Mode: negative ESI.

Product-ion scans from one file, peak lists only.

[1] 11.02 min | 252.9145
234.9133, 100 | 78.9590, 60 | 216.9026, 41

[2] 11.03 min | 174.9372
167.0209, 100 | 81.0345, 96 | 124.0074, 80 | 124.0150, 64 | 124.0529, 25 | 167.0131, 19 | 167.1077, 19 | 95.0502, 16 | 85.0658, 14 | 123.0815, 8 | 96.0203, 8 | 111.0815, 7 | 94.9805, 5 | 109.0658, 5 | 152.0841, 4 | 148.9911, 4 | 123.0450, 4 | 149.0970, 3 | 80.9650, 3 | 76.9700, 3 | 137.0608, 3 | 97.0042, 3 | 125.0605, 3 | 142.0257, 3 | 79.9572, 2 | 149.9865, 2 | 168.0242, 2

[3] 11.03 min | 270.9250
168.0778, 100 | 124.0073, 43 | 151.0511, 9 | 235.0394, 6 | 253.2170, 6 | 191.0494, 4 | 192.0340, 3 | 171.0775, 2 | 106.9806, 1 | 253.0489, 1 | 79.9570, 1

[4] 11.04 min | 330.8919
124.0073, 100 | 126.0030, 3 | 135.0300, 1

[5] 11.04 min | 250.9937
232.9245, 100 | 169.1046, 43 | 214.9140, 17 | 232.1083, 15 | 214.0978, 4 | 187.1152, 3

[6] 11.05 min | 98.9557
96.9599, 100 | 78.9590, 66 | 96.9760, 16 | 78.9654, 14 | 76.9700, 13 | 79.9573, 5 | 94.9805, 4

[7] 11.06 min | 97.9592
78.9590, 100

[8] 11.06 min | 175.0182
168.0778, 100 | 168.0244, 53 | 151.0513, 19 | 168.0179, 12 | 125.0185, 11 | 153.0067, 4 | 124.0151, 3 | 81.0346, 3 | 82.0379, 2 | 125.0123, 2 | 168.0497, 2 | 150.0674, 1 | 125.0561, 1 | 97.0404, 1

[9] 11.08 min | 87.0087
87.0087, 100 | 87.0452, 1

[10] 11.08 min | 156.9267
94.9250, 100 | 108.0454, 82 | 152.0352, 58 | 92.9279, 55 | 88.0402, 9 | 152.0559, 9 | 142.9650, 7 | 83.9459, 6 | 136.9415, 6

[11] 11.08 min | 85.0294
84.9512, 100 | 85.0294, 2 | 85.0658, 1

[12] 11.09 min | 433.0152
167.0211, 100 | 124.0154, 4

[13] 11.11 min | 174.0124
167.0210, 100 | 153.0067, 44 | 166.9961, 38 | 124.0151, 25 | 168.0303, 21 | 86.9698, 10 | 167.0436, 10 | 123.0061, 5 | 142.0257, 3 | 150.0173, 2 | 142.1028, 2 | 132.9514, 2 | 93.8570, 2 | 136.0022, 2 | 172.1688, 2

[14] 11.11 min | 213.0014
201.1243, 100 | 202.1194, 11 | 200.9860, 5 | 201.0302, 2 | 202.1277, 2 | 157.0982, 1

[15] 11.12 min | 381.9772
89.0244, 100 | 265.0474, 3 | 255.0656, 2 | 153.1457, 2 | 321.0172, 1 | 246.2443, 1

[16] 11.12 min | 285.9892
262.0995, 100 | 217.0934, 5 | 247.0771, 2

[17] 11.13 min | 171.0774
165.0404, 100 | 75.0087, 53 | 147.0299, 16 | 129.0193, 7 | 121.9996, 6 | 164.8361, 5 | 165.0054, 4 | 87.0087, 3 | 166.0544, 3 | 121.0294, 3 | 101.0243, 2 | 166.0438, 2 | 89.0244, 2 | 166.0132, 2 | 99.0087, 2 | 85.0294, 2 | 111.0086, 1

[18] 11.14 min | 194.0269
88.0403, 100

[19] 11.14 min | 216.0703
204.0665, 100 | 158.0611, 26 | 186.0560, 15 | 116.0505, 5 | 204.0302, 4 | 142.0661, 4 | 178.0509, 1 | 130.0661, 1

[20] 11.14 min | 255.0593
180.0666, 100 | 238.0251, 33 | 202.0485, 6 | 163.0399, 1

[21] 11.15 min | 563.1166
463.3422, 100 | 419.3164, 57 | 401.3061, 55 | 419.3524, 37 | 292.8913, 14 | 445.3319, 10 | 463.3069, 9 | 314.8730, 4 | 241.1807, 4 | 401.3434, 4 | 274.8806, 3 | 319.2641, 2 | 277.2172, 2 | 444.9356, 1 | 129.0556, 1

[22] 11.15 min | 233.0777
215.0097, 100 | 215.9936, 7 | 215.1650, 6 | 216.0131, 4 | 214.9141, 2

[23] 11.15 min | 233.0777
216.0132, 100 | 215.9944, 31 | 216.0346, 3 | 215.9137, 2

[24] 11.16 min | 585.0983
469.2261, 100 | 96.9600, 30 | 469.3224, 2 | 469.3863, 1

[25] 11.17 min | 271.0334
253.1343, 100 | 124.0403, 77 | 198.9542, 42 | 253.1192, 40 | 94.0298, 38 | 154.9472, 18 | 172.9579, 13 | 223.1086, 10 | 216.9647, 8 | 253.2166, 4 | 238.1108, 4 | 237.1031, 3 | 128.0716, 3 | 234.9135, 3 | 156.9440, 2 | 177.1286, 2 | 209.1547, 2 | 148.1129, 2 | 114.9015, 2 | 214.9143, 2 | 81.9973, 2 | 147.8459, 2

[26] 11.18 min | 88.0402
88.0403, 100 | 82.7213, 1

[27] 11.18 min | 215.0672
159.1138, 100 | 203.1037, 77 | 88.0403, 33 | 114.0559, 4 | 141.1033, 2 | 160.1170, 2 | 204.1071, 2 | 157.0983, 1 | 185.0931, 1 | 145.0983, 1

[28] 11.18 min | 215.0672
159.1138, 100 | 203.1037, 91 | 88.0403, 33 | 114.0559, 4 | 204.1071, 2 | 160.1170, 2 | 141.1032, 2 | 157.0982, 1 | 185.0932, 1 | 145.0982, 1

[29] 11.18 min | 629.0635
491.3734, 100 | 473.3630, 10 | 447.3841, 8 | 429.3735, 2

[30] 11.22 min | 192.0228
124.0074, 100 | 126.0032, 14 | 126.0111, 2 | 79.9574, 2 | 95.0250, 1 | 183.9626, 1

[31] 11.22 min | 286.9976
263.0229, 100 | 165.0556, 48 | 183.0662, 16 | 203.0019, 11 | 150.0322, 6 | 79.9573, 5 | 96.9601, 2

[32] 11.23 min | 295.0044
227.0439, 100 | 271.0225, 65 | 271.0354, 15 | 253.0231, 14 | 243.0293, 8 | 209.0331, 7 | 245.0452, 4 | 199.0490, 4 | 213.0282, 3 | 129.0669, 3 | 78.9589, 1 | 191.0230, 1 | 173.0332, 1 | 225.0194, 1 | 241.0143, 1

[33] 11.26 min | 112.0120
105.0192, 100 | 75.0087, 27

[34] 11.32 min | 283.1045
261.0958, 100 | 216.0898, 5 | 246.0724, 2

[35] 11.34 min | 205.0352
193.0506, 100 | 193.0667, 88 | 80.9651, 85 | 193.0901, 73 | 192.9812, 32 | 113.0243, 26 | 149.0607, 21 | 193.0175, 21 | 193.1596, 20 | 122.0548, 14 | 149.0768, 11 | 149.0970, 8 | 193.1231, 7 | 149.1164, 7 | 79.9573, 4 | 111.0199, 3 | 121.0658, 3 | 120.9963, 3 | 175.0768, 3 | 136.0895, 3 | 107.0500, 3 | 175.1128, 2 | 106.0425, 2 | 119.0504, 2 | 148.9557, 2 | 152.0354, 2 | 126.9051, 2 | 151.9175, 2 | 193.9916, 2 | 117.9066, 2 | 108.0012, 2

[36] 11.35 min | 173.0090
166.0179, 100 | 79.9573, 5 | 106.9807, 5 | 124.0073, 3 | 102.0560, 2 | 80.9651, 2

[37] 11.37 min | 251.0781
214.9140, 100 | 232.9245, 95 | 233.9238, 2 | 215.9133, 2

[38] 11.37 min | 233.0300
215.0097, 100 | 215.9936, 7 | 215.1650, 6 | 216.0131, 4 | 214.9141, 2

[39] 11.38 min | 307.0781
123.0613, 100 | 118.0509, 98 | 77.0284, 13 | 75.0127, 9 | 280.2365, 1

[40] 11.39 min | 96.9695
93.0345, 100
